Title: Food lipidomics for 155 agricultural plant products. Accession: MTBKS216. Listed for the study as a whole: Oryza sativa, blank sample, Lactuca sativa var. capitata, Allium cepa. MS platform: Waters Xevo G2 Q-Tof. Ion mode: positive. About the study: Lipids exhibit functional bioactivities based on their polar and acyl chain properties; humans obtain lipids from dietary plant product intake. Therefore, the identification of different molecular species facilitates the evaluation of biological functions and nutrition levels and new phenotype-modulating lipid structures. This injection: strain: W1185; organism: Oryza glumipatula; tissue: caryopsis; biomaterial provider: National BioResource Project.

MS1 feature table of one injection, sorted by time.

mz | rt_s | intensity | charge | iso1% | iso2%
1041.778 | 443 | 9.7e2 | - | - | -
229.147 | 443 | 7.4e2 | - | - | -
243.161 | 443 | 7.0e2 | - | - | -
958.802 | 445 | 9.2e2 | - | - | -
171.138 | 445 | 8.1e2 | - | - | -
960.818 | 445 | 7.8e2 | - | - | -
940.750 | 445 | 6.8e2 | - | - | -
939.727 | 445 | 6.7e2 | - | - | -
939.769 | 445 | 6.6e2 | - | - | -
895.805 | 445 | 6.2e2 | - | - | -
260.146 | 446 | 8.4e2 | - | - | -
923.764 | 447 | 1.9e3 | 1 | 50 | -
903.772 | 447 | 8.4e2 | - | - | -
909.679 | 448 | 1.8e3 | - | - | -
920.736 | 449 | 1.6e3 | - | - | -
895.719 | 449 | 1.0e3 | - | - | -
956.768 | 449 | 7.7e2 | - | - | -
955.790 | 450 | 1.9e3 | - | - | -
171.149 | 450 | 1.1e3 | - | - | -
838.745 | 450 | 9.6e2 | - | - | -
185.119 | 450 | 6.9e2 | - | - | -
698.658 | 450 | 1.9e3 | - | - | -
195.124 | 450 | 6.2e2 | - | - | -
169.093 | 450 | 6.1e2 | - | - | -
764.674 | 451 | 1.5e3 | 1 | 66 | -
269.173 | 451 | 9.5e2 | - | - | -
441.299 | 451 | 8.9e2 | - | - | -
957.827 | 451 | 8.5e2 | - | - | -
698.668 | 452 | 1.7e3 | 1 | 44 | -
427.371 | 452 | 1.6e3 | - | - | -
935.725 | 452 | 1.3e3 | 1 | 75 | -
205.088 | 452 | 9.6e2 | - | - | -
895.733 | 452 | 8.5e2 | - | - | -
957.809 | 452 | 7.7e2 | - | - | -
338.341 | 452 | 6.8e2 | - | - | -
981.273 | 453 | 1.5e3 | - | - | -
982.272 | 454 | 1.6e3 | - | - | -
157.088 | 454 | 6.1e2 | - | - | -
103.112 | 454 | 1.5e3 | - | - | -
227.129 | 454 | 1.5e3 | - | - | -
